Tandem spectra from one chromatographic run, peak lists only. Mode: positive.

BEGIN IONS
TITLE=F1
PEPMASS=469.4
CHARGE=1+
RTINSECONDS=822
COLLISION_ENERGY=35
451.0 22
449.9 43
431.9 15
425.3 18
423.0 16
372.8 15
352.0 20
351.0 100
349.9 52
339.1 26
338.1 26
337.0 20
335.0 15
320.9 39
320.0 23
314.7 14
235.3 47
182.1 25
END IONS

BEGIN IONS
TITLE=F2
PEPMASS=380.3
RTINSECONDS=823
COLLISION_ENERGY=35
313.0 4
311.9 33
311.0 15
309.9 4
250.0 5
249.1 100
173.2 4
END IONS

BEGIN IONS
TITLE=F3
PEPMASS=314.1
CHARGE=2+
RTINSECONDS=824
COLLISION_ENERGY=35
538.2 9
500.1 12
499.1 18
498.1 86
371.1 12
369.9 16
369.0 100
305.7 75
305.0 16
282.8 46
276.7 29
273.6 14
250.7 8
249.7 87
240.7 22
182.0 7
131.1 6
130.1 93
END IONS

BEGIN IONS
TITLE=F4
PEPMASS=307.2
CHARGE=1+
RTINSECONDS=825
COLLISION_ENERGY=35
280.1 2
176.1 100
END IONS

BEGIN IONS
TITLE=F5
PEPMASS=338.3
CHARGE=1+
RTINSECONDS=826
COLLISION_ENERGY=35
208.2 7
207.1 100
151.1 4
133.2 6
132.1 75
END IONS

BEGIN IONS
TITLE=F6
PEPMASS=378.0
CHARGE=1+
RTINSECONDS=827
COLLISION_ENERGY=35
310.9 13
309.9 100
309.0 13
308.0 5
END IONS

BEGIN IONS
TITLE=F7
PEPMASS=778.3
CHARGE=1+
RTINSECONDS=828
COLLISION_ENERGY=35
761.2 16
760.1 51
645.9 9
629.0 15
628.0 100
610.3 8
496.3 8
438.5 13
365.9 12
364.8 85
323.0 21
314.5 18
306.8 39
286.9 14
269.0 11
264.9 32
255.1 39
229.0 9
END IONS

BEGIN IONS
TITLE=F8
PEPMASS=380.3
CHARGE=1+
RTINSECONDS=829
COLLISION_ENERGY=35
313.0 2
312.0 15
310.9 8
250.0 4
249.1 100
173.0 4
END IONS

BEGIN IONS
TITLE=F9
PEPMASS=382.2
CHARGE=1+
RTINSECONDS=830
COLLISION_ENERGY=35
315.0 2
313.9 12
313.0 16
312.0 3
251.2 11
250.1 100
249.1 78
174.0 3
173.0 4
132.1 42
END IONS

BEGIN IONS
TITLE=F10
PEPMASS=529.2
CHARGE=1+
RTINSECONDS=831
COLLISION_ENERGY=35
397.9 100
379.8 36
379.2 5
305.0 42
END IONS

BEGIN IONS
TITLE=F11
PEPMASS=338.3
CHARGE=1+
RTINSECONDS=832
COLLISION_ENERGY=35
320.0 2
208.2 6
207.1 100
206.5 8
176.1 2
151.1 6
133.1 6
132.1 91
END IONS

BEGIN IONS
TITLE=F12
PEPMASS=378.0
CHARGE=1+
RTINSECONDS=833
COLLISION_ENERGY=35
310.9 13
310.0 100
309.2 23
308.1 5
END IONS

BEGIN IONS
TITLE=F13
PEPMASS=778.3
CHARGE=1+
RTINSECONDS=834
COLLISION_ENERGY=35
761.2 10
760.1 32
629.1 22
628.1 100
496.2 8
460.6 9
438.5 19
421.2 8
365.8 13
364.7 94
322.5 11
314.7 12
306.9 27
306.3 11
287.0 11
264.9 23
255.1 45
229.1 8
END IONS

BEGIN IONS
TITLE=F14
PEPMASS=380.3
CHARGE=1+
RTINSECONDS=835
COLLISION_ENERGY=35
313.0 3
311.9 23
310.9 9
309.9 3
250.1 5
249.1 100
173.0 4
END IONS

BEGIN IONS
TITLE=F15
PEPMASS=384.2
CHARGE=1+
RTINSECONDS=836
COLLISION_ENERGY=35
315.0 4
251.1 6
250.1 4
249.0 2
133.1 6
132.1 100
END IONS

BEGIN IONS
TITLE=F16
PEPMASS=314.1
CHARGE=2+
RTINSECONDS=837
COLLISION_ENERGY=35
538.1 11
500.3 8
499.2 12
498.1 82
409.1 9
371.2 14
370.2 15
369.1 100
306.4 16
305.5 62
282.7 41
277.3 9
276.6 19
273.6 8
250.3 30
249.5 64
240.7 26
130.1 85
END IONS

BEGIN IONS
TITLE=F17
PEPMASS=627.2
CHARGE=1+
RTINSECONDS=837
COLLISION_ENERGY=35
610.2 4
609.1 18
499.1 14
498.1 100
480.2 4
370.1 10
369.1 75
END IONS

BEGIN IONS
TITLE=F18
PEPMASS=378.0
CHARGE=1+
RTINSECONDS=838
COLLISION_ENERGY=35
311.0 13
310.0 100
309.3 29
308.0 5
END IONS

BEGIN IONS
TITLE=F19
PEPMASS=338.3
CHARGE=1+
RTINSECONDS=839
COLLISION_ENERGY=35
297.1 3
291.0 9
271.2 2
249.0 3
208.0 7
207.0 100
176.2 4
151.1 4
133.2 5
132.1 82
END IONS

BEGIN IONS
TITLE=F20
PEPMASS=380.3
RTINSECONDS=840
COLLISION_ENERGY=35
313.0 11
311.9 62
310.9 32
309.9 10
250.1 5
249.1 100
173.1 4
END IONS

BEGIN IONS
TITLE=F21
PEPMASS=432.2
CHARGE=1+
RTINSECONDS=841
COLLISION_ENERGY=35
250.1 3
249.0 8
183.1 3
182.1 100
165.1 16
147.1 4
136.1 5
END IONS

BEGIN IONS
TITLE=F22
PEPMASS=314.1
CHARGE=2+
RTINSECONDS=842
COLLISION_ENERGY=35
552.2 7
538.2 10
499.2 11
498.0 66
423.2 6
409.1 9
371.2 13
370.1 19
369.1 100
306.4 22
305.5 75
283.3 13
282.6 36
276.8 15
273.5 6
249.7 89
240.6 19
130.1 80
END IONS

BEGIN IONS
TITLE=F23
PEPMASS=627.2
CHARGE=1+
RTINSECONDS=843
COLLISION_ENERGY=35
610.1 4
609.1 16
499.2 16
498.1 100
480.2 4
423.1 2
370.1 10
369.1 77
END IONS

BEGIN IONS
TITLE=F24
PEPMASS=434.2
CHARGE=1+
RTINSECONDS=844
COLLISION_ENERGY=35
183.1 9
182.0 100
165.1 15
147.0 4
136.1 5
END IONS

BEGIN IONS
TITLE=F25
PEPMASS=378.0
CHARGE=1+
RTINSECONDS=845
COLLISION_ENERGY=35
311.0 15
309.9 100
309.1 24
308.0 5
END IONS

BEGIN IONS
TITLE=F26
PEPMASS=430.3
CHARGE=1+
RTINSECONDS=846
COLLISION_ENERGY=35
250.0 4
249.0 100
182.1 57
173.1 9
165.1 9
147.1 2
136.1 3
END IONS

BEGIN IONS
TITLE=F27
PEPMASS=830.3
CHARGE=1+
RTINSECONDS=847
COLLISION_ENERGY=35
809.9 38
679.1 17
678.0 100
660.1 17
631.3 12
516.9 12
458.8 20
457.0 34
364.8 79
342.9 23
327.0 26
325.1 87
309.0 13
306.9 33
286.9 16
285.0 27
264.7 26
254.9 30
END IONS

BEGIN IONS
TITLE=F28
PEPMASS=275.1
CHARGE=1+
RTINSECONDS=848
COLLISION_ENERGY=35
258.0 43
257.1 100
256.2 61
254.3 18
247.2 23
234.9 22
232.9 22
231.0 17
230.1 14
228.9 78
219.2 19
209.6 17
186.1 20
185.1 77
184.0 13
173.1 23
143.1 58
129.2 36
END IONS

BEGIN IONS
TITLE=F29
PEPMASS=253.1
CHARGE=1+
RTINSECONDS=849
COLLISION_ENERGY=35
243.4 2
235.0 7
217.0 23
208.2 6
207.1 61
199.0 18
169.1 7
162.9 100
157.0 3
145.0 30
127.0 11
91.0 4
85.0 6
END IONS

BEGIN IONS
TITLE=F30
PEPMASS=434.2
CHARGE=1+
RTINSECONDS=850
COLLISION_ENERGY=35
183.1 4
182.1 100
165.1 15
147.1 3
136.1 5
END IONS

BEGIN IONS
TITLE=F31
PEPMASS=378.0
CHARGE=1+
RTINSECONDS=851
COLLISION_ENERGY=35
310.9 12
310.0 100
309.2 22
308.1 5
END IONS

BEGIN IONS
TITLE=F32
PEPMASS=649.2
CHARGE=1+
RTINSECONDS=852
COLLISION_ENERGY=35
631.1 37
520.3 13
516.6 61
498.7 17
496.7 10
474.9 13
458.8 100
457.0 59
364.8 50
342.8 27
326.9 44
325.1 69
323.0 16
314.8 11
309.1 9
307.0 44
285.0 53
255.0 15
END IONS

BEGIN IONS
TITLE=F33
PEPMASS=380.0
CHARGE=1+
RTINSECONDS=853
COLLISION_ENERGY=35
360.9 2
313.0 10
312.0 100
311.1 48
310.0 27
249.1 7
END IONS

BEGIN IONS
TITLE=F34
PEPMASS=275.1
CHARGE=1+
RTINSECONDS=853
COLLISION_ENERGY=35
265.9 12
264.9 13
258.1 79
257.1 100
255.9 17
235.3 24
234.0 25
233.1 24
230.1 25
229.0 15
199.1 19
185.1 23
163.1 14
147.2 11
144.5 19
143.1 49
129.0 34
114.0 10
END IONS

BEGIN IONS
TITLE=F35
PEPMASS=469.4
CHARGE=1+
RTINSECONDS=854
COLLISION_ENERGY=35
452.0 23
451.0 35
449.9 31
424.1 5
423.1 8
422.3 3
402.4 3
375.2 100
374.3 97
373.2 50
344.8 6
344.1 20
343.3 7
327.3 6
306.1 6
297.2 2
249.2 2
235.2 6
END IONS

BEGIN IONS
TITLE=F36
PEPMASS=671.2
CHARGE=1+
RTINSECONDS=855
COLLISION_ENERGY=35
653.1 3
635.3 3
627.3 2
609.2 7
595.1 7
524.3 3
523.3 11
522.3 2
519.2 9
482.2 17
481.2 100
480.2 8
479.2 12
388.2 3
387.1 13
307.2 15
297.1 3
END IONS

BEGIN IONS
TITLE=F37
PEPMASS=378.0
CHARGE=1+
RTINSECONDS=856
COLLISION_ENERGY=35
360.1 2
311.0 12
310.0 100
309.2 26
307.9 6
END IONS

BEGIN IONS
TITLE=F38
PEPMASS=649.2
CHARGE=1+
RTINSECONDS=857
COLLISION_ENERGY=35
631.1 24
516.8 54
516.1 11
498.7 21
496.5 11
474.8 12
458.8 100
456.9 49
446.3 11
364.9 55
343.0 22
326.8 55
325.1 67
323.0 10
309.1 13
306.9 47
284.8 61
255.1 12
END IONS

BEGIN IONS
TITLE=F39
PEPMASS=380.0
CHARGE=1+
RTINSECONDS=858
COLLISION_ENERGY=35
361.1 10
312.9 13
311.9 100
310.9 41
309.9 16
249.1 5
END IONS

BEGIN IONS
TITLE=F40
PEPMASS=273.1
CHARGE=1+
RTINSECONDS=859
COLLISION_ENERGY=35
271.3 7
264.1 10
262.9 5
260.9 3
256.0 35
255.0 100
253.9 24
252.3 4
245.1 4
231.4 12
227.9 4
227.0 5
226.2 9
191.2 4
185.1 41
182.1 7
145.0 7
129.1 4
END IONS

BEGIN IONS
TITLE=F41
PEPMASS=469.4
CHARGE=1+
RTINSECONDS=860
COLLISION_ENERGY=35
452.0 100
451.0 45
449.9 54
424.1 4
423.0 6
388.1 6
375.2 36
374.4 73
373.3 32
372.6 12
344.9 12
344.0 16
307.1 6
306.0 4
297.1 4
290.3 4
286.2 5
235.2 7
END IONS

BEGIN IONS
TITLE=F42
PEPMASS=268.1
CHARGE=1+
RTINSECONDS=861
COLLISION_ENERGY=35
251.0 6
250.1 10
232.9 4
137.1 10
136.0 100
END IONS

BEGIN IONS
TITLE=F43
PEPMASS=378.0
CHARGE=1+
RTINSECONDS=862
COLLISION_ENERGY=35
360.0 3
311.0 12
310.0 100
309.2 29
308.0 8
END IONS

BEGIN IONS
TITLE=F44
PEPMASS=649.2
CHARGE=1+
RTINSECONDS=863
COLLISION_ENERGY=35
631.1 33
516.6 83
498.9 10
496.2 11
474.7 12
458.9 100
458.2 10
456.9 55
364.9 41
364.2 13
342.8 28
326.8 56
325.0 64
314.7 12
309.1 14
306.8 35
284.9 62
255.1 10
END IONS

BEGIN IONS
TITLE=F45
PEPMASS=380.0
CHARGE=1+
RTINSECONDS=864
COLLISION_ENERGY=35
362.0 2
361.0 8
313.0 11
311.9 100
311.0 40
310.0 37
249.1 5
END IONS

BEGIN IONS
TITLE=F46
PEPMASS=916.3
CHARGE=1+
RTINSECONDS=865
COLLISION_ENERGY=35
833.5 3
610.9 2
269.0 7
268.1 100
END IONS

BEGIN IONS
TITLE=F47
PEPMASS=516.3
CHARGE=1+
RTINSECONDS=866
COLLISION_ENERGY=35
268.2 100
END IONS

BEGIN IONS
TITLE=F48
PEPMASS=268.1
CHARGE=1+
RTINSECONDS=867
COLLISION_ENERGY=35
137.1 9
136.1 100
END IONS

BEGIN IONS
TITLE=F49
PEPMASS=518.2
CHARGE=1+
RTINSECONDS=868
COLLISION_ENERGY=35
270.2 2
269.1 69
268.1 100
END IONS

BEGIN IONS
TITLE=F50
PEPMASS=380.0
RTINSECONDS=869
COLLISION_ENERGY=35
334.1 3
312.9 13
311.9 100
310.9 40
310.0 20
249.1 4
END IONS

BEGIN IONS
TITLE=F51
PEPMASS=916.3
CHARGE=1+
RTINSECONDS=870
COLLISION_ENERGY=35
269.1 4
268.1 100
END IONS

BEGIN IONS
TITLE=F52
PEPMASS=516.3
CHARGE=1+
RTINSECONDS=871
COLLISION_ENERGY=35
268.1 100
END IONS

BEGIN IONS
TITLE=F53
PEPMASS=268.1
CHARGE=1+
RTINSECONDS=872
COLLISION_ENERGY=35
137.1 7
136.1 100
END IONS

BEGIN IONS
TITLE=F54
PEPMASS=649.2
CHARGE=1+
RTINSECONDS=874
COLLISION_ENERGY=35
631.0 30
516.7 74
516.0 15
498.6 17
496.7 15
474.8 16
458.8 100
457.1 54
456.4 11
365.0 40
343.0 27
326.8 50
325.0 52
322.9 15
314.8 14
307.0 38
284.9 60
255.1 16
END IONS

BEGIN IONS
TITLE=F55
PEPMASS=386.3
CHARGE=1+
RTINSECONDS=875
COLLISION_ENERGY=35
249.0 26
139.1 4
138.0 100
122.1 3
121.1 49
END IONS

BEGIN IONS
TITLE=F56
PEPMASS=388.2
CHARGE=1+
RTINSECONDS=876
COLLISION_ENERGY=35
250.0 5
249.0 6
139.0 15
138.0 100
122.1 8
121.0 47
END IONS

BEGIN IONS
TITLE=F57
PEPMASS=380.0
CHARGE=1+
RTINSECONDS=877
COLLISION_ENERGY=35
313.0 12
312.0 100
310.9 38
309.9 17
249.1 3
END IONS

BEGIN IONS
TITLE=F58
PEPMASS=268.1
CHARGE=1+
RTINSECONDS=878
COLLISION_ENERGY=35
250.8 6
250.0 8
232.8 5
139.3 2
137.1 9
136.1 100
END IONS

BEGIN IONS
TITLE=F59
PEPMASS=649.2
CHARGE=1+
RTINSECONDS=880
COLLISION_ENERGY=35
631.1 22
630.4 13
516.7 55
515.9 12
496.5 16
474.8 14
458.8 100
456.9 53
446.6 13
364.8 52
342.8 30
326.7 45
325.0 55
322.9 11
309.2 11
307.1 31
284.8 67
255.1 9
END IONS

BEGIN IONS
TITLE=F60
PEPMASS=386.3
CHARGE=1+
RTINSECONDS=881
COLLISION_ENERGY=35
249.0 23
139.1 5
138.0 100
122.1 3
121.1 48
END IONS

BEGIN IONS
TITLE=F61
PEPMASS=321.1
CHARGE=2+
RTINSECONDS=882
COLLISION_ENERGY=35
552.2 11
513.1 7
512.1 54
423.2 6
385.1 8
384.1 12
383.1 79
313.8 4
313.2 7
312.5 39
303.3 6
289.7 19
276.5 5
257.7 12
256.7 100
247.7 8
238.7 6
130.0 55
END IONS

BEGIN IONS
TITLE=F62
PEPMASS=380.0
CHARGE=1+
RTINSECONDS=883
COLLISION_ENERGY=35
312.9 12
311.9 100
311.0 39
310.0 33
249.1 3
END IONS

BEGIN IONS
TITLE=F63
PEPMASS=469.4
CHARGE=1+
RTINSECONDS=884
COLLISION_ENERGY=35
452.1 7
451.2 10
450.2 10
424.1 9
422.0 10
409.1 7
407.2 9
374.9 25
373.9 73
373.1 100
351.0 10
344.3 11
321.2 23
307.0 13
306.1 27
305.1 7
297.0 7
235.2 17
END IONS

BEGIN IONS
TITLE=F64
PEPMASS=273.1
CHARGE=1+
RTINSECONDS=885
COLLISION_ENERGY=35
271.2 27
263.2 31
256.0 13
255.1 42
254.1 54
244.2 15
231.9 17
228.2 14
227.1 43
226.1 14
213.1 11
197.0 12
191.2 12
185.1 100
184.1 16
173.1 13
171.2 19
140.3 15
END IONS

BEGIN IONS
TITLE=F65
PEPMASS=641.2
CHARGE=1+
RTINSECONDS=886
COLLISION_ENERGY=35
624.2 4
623.1 16
513.1 13
512.1 100
494.2 5
423.2 2
384.2 15
383.1 85
END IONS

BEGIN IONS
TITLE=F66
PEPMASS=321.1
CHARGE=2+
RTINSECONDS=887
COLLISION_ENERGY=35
552.1 13
514.2 6
513.1 15
512.1 55
423.1 6
385.2 6
384.2 11
383.1 83
313.3 11
312.5 53
289.7 30
280.7 6
257.7 5
256.8 100
247.8 7
238.6 4
193.1 4
130.1 52
END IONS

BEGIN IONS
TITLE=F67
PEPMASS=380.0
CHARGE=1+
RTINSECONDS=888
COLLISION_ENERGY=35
312.9 13
312.0 100
311.0 42
310.0 29
249.0 3
END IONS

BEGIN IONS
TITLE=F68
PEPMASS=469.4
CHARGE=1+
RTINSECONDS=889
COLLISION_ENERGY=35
452.1 9
451.2 9
450.3 9
422.0 6
392.7 6
375.1 6
374.3 39
373.1 100
351.9 5
344.3 8
343.0 6
321.3 21
307.1 9
306.1 7
297.2 5
265.1 6
264.2 10
235.1 14
END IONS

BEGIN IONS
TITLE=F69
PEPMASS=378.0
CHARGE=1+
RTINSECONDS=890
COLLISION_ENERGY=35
310.9 13
309.9 100
309.1 22
308.0 6
END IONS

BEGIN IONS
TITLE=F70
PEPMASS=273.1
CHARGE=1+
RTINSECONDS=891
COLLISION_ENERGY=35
271.2 30
263.5 18
255.2 27
254.2 25
230.9 11
227.1 15
226.2 100
214.3 10
210.0 10
199.2 19
197.1 20
191.3 10
188.0 10
185.1 56
183.6 10
182.2 13
140.1 19
111.2 15
END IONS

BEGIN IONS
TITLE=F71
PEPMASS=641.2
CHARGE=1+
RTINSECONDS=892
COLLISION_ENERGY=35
624.2 5
623.1 16
552.2 2
513.0 17
512.0 100
494.2 4
423.1 2
384.1 11
383.1 93
END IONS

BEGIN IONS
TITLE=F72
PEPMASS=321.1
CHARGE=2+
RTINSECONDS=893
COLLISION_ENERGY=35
552.3 9
514.1 6
513.0 9
512.1 69
423.1 7
385.1 10
384.1 13
383.0 83
313.3 21
312.5 46
290.1 8
289.5 16
280.5 9
276.5 6
257.7 9
256.7 100
247.5 8
130.1 68
END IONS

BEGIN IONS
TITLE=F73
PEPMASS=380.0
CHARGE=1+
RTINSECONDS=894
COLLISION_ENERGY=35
312.9 11
311.9 100
310.9 39
309.9 15
249.1 2
END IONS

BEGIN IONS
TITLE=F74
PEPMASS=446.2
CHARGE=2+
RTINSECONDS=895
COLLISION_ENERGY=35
321.7 9
321.1 100
END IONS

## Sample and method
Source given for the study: Lotus japonicus
Instrument: LTQ-FT (Thermo Fisher Scientific)
Sample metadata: tissue: flower; organism: Lotus japonicus; ecotype: MG-20
Study: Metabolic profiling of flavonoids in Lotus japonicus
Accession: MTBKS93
